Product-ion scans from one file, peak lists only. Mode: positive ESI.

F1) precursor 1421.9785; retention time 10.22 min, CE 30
above 33% of base peak: 1421.9771
8-33%: 247.9323
below 8%: 245.9372, 250.9119, 157.9946, 246.9217, 321.9298, 1289.9575, 265.9438, 268.9221, 1189.9711, 248.9162, 462.4964, 977.9568, 975.7434, 193.9458, 283.9105, 146.9194, 105.9087, 223.2635, 182.9699, 356.1329

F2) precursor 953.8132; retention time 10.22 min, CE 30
above 33% of base peak: 935.5540, 953.8063, 909.1946, 315.0046, 804.5432
8-33%: 314.3438, 192.0845, 418.3266, 85.9121, 140.0985, 100.0342, 71.0914, 73.0825

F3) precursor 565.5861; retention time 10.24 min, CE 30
above 33% of base peak: 59.0610
below 8%: 60.0644, 506.5296, 60.0814, 60.0580, 282.2789, 310.3103

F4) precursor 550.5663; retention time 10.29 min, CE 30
above 33% of base peak: 59.0611
below 8%: 457.2999, 69.0708, 317.1042, 373.8623, 433.0228, 275.9893, 504.0497, 82.9026, 68.9933

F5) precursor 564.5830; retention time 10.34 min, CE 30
above 33% of base peak: 59.0611
below 8%: 303.4959

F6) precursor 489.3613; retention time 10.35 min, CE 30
above 33% of base peak: 489.3605, 265.1102, 321.1726
8-33%: 377.2352, 209.0478, 433.2981, 152.9853
below 8%: 227.0582, 186.9906, 170.9957, 243.0532, 200.9701, 241.0378, 225.0424, 216.9650, 339.1837, 283.1212, 223.0643, 202.9863, 281.1048, 57.0706, 307.8365

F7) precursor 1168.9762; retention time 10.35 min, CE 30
above 33% of base peak: 506.5293, 663.4534, 495.2656
8-33%: 268.2996, 439.2029, 383.1403, 607.3907, 551.3284, 327.0775
below 8%: 256.2633, 83.0861, 97.1016, 85.1016, 239.2368, 95.0860, 81.0705, 109.1015

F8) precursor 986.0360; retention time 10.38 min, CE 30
above 33% of base peak: 480.5132, 506.5288
8-33%: 268.2994, 256.2630
below 8%: 71.0860, 83.0860, 69.0704, 85.1016, 97.1014, 88.0761, 239.2368, 120.1255, 95.0859

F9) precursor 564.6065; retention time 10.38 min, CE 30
above 33% of base peak: 59.0611
8-33%: 564.6077
below 8%: 256.2635

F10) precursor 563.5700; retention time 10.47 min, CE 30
above 33% of base peak: 59.0611
below 8%: 60.0644, 207.9643, 60.0815, 504.5133, 207.9533, 325.3668, 324.3614, 338.8650, 134.0361, 425.4713, 106.1012, 366.8447, 170.1886

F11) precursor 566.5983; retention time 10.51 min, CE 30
above 33% of base peak: 59.0611

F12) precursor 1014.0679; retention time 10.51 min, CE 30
above 33% of base peak: 508.5454, 506.5300
8-33%: 268.2999, 256.2635
below 8%: 71.0862, 83.0862, 97.1017, 85.1019, 88.0763, 95.0860, 127.1333

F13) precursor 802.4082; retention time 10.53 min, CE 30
above 33% of base peak: 767.3700
8-33%: 769.3860, 446.9896, 390.9270, 69.0705, 376.9481
below 8%: 374.9323, 428.9792, 418.9586, 471.0263, 779.4599, 545.1355, 485.0420, 695.3679, 657.2581, 457.0099, 91.0579, 785.3781, 432.9746, 404.9430, 184.0731, 433.0106

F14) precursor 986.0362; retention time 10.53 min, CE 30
above 33% of base peak: 480.5135, 506.5291
8-33%: 268.2995, 256.2632
below 8%: 71.0861, 83.0861, 97.1016, 69.0704, 85.1017, 88.0762, 95.0860

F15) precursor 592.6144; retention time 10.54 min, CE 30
above 33% of base peak: 59.0611

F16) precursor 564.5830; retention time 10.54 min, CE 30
above 33% of base peak: 59.0610
below 8%: 303.4937

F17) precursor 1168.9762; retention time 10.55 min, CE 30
above 33% of base peak: 506.5291, 495.2654, 663.4532, 268.2995
8-33%: 439.2027, 383.1401, 551.3280, 607.3907, 327.0775
below 8%: 83.0860, 256.2631, 97.1015, 85.1017, 95.0859, 239.2368, 111.1171, 81.0704, 109.1013

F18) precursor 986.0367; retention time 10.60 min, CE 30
above 33% of base peak: 480.5135, 506.5292
8-33%: 268.2996, 256.2632
below 8%: 71.0861, 83.0861, 69.0705, 97.1016, 85.1017, 88.0762, 95.0859

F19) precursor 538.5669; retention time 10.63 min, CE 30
above 33% of base peak: 59.0611
below 8%: 283.2825, 282.2787, 336.1739, 439.1523

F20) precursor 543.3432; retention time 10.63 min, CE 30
above 33% of base peak: 59.0610
below 8%: 303.4887, 208.6801

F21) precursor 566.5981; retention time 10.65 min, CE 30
above 33% of base peak: 59.0610
below 8%: 507.5326, 283.2827

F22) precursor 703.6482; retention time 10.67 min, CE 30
above 33% of base peak: 59.0610
below 8%: 668.3374

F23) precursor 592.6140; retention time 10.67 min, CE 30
above 33% of base peak: 59.0611

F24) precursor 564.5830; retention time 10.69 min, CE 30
above 33% of base peak: 59.0611
below 8%: 303.4906

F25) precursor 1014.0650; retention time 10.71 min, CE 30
above 33% of base peak: 508.5450, 506.5298
8-33%: 268.2999, 256.2634, 507.5331
below 8%: 71.0862, 83.0861, 97.1016, 85.1018, 269.3031, 95.0860, 88.0763, 239.2368, 81.0705

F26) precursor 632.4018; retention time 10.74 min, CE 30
above 33% of base peak: 441.2665, 583.3479
8-33%: 359.1883, 277.1103
below 8%: 195.0320, 93.0371, 81.0704, 281.0690, 214.9858, 265.0743, 91.0577, 317.1958, 232.9960, 347.1535, 297.0637, 235.1179, 185.0294, 363.1470, 159.1200, 315.0747, 198.9909, 75.0266

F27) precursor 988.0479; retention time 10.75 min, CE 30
above 33% of base peak: 508.5451, 480.5139
8-33%: 256.2635, 481.5171, 507.5332
below 8%: 482.5205, 506.5301, 969.5068, 509.5486, 268.2998, 71.0861, 269.3039, 951.4957, 88.0762, 85.1018, 102.0917, 479.5021, 510.5520, 83.0859, 120.1255, 69.0704, 478.4990

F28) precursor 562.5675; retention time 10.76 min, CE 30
above 33% of base peak: 59.0611
below 8%: 324.3622, 57.0705

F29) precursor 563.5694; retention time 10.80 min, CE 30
above 33% of base peak: 59.0611
below 8%: 60.0644, 504.5142, 266.2841, 60.0814, 60.0580

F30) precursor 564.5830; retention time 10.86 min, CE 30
above 33% of base peak: 59.0611

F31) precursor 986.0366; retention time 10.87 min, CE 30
above 33% of base peak: 480.5139, 506.5295
8-33%: 268.2998, 256.2634
below 8%: 71.0861, 69.0705, 83.0862, 97.1017, 85.1017, 95.0859, 88.0763, 239.2370

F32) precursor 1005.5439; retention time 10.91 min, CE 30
above 33% of base peak: 970.5109, 969.5092, 952.4990
8-33%: 987.4431, 951.4974, 880.4956
below 8%: 971.4473, 93.0370, 988.5228, 464.9448, 956.4891, 858.3816, 521.0079, 91.0579, 611.0032, 554.9412, 498.8772, 840.3724, 175.1510, 915.4423, 502.9969, 795.3980

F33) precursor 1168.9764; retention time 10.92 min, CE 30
above 33% of base peak: 506.5294, 663.4537, 495.2657
8-33%: 268.2997, 439.2031, 383.1404, 551.3285, 607.3910, 327.0777
below 8%: 256.2635, 83.0861, 97.1016, 85.1018, 95.0860, 239.2367, 111.1171, 109.1011

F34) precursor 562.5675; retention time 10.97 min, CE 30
above 33% of base peak: 59.0611
below 8%: 324.3624, 71.0861, 57.0705

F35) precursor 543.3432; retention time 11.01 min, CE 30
above 33% of base peak: 59.0611
below 8%: 303.4908

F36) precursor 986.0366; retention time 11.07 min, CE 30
above 33% of base peak: 480.5139, 506.5295
8-33%: 268.2998, 256.2634
below 8%: 71.0862, 83.0861, 97.1017, 69.0705, 85.1017, 95.0860, 88.0763, 120.1257

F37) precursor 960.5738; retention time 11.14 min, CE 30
above 33% of base peak: 942.4799, 907.5270, 924.4665
8-33%: 852.4667, 69.0705, 909.5427
below 8%: 835.5232, 91.0579, 830.3551, 928.4647, 93.0370, 404.9427, 812.3421, 437.9154, 111.1171, 925.5461, 493.9790, 414.9647, 442.9954, 436.9156, 390.9275, 471.0268

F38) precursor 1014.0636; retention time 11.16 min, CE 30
above 33% of base peak: 508.5444, 506.5296
8-33%: 507.5331, 268.2997, 256.2633
below 8%: 269.3032, 83.0861, 71.0862, 97.1017, 85.1016, 95.0860, 239.2366, 88.0762, 81.0704, 111.1171, 109.1015

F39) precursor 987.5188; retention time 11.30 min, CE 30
above 33% of base peak: 969.5095, 951.4962
8-33%: 879.4955
below 8%: 464.9467, 857.3840, 839.3701, 521.0101, 937.5604, 91.0579, 955.4857, 577.0696, 502.9976, 69.0705, 908.5266, 970.5098, 745.2608, 93.0372, 175.1514, 518.9944, 971.4573, 480.9422, 446.9361

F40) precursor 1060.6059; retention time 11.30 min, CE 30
above 33% of base peak: 1025.5721, 1042.5143, 1007.5610
8-33%: 1026.5161, 935.5588, 610.0058
below 8%: 553.9443, 552.9427, 496.8814, 970.5143, 497.8816, 609.0071, 1043.5822, 91.0579, 1011.5529, 464.9468, 113.9502, 93.0371, 913.4521, 577.0709, 175.1512, 424.8785

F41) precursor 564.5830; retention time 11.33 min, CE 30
above 33% of base peak: 59.0611
below 8%: 303.5027

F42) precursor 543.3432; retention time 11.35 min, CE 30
above 33% of base peak: 59.0611

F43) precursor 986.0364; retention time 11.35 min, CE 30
above 33% of base peak: 480.5139, 506.5296
8-33%: 268.2998, 256.2634
below 8%: 71.0862, 69.0706, 83.0861, 97.1017, 85.1018, 81.0704, 88.0762, 120.1258, 239.2372, 95.0861, 507.5320

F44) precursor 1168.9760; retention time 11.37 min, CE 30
above 33% of base peak: 506.5295, 663.4539, 495.2659
8-33%: 268.2998, 439.2032, 383.1405, 607.3911, 551.3286, 327.0779
below 8%: 256.2633, 83.0861, 97.1017, 95.0860, 239.2365, 85.1018

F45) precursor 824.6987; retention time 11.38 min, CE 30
above 33% of base peak: 824.6969, 311.2940
8-33%: 283.2628, 522.5243, 540.4265
below 8%: 171.0139, 71.0862, 240.2686, 69.0705, 568.4580, 85.1016, 95.0859, 97.1016, 83.0860, 81.0705, 237.0970, 212.2372, 70.0657, 155.0190, 109.1015, 67.0548, 268.2997

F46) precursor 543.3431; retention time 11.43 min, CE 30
above 33% of base peak: 59.0610
below 8%: 303.4966

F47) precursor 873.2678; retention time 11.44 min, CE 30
above 33% of base peak: 837.5248, 854.4669, 825.4432
8-33%: 386.6788, 350.9441, 255.7547, 437.9515, 114.0666, 444.8704, 465.7229, 355.1292

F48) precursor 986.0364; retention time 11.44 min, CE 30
above 33% of base peak: 480.5136, 506.5293
8-33%: 268.2996, 256.2633
below 8%: 71.0862, 83.0861, 69.0705, 97.1016, 85.1018, 88.0763, 95.0861, 239.2370, 120.1257

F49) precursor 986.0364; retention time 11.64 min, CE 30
above 33% of base peak: 480.5136, 506.5293
8-33%: 268.2997, 256.2633
below 8%: 69.0705, 83.0861, 71.0861, 507.5319, 97.1016, 85.1017, 508.5429, 479.5001, 478.4978, 481.5157, 239.2373, 95.0861, 88.0764, 269.3032, 935.5554, 81.0706, 102.0919, 120.1260

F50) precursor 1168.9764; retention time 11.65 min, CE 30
above 33% of base peak: 506.5296, 663.4539, 495.2659
8-33%: 268.2998, 439.2033, 607.3914, 383.1405, 551.3288, 327.0779
below 8%: 256.2635, 83.0861, 97.1016, 85.1018, 95.0860, 239.2364, 81.0701

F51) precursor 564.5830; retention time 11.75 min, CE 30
above 33% of base peak: 59.0611
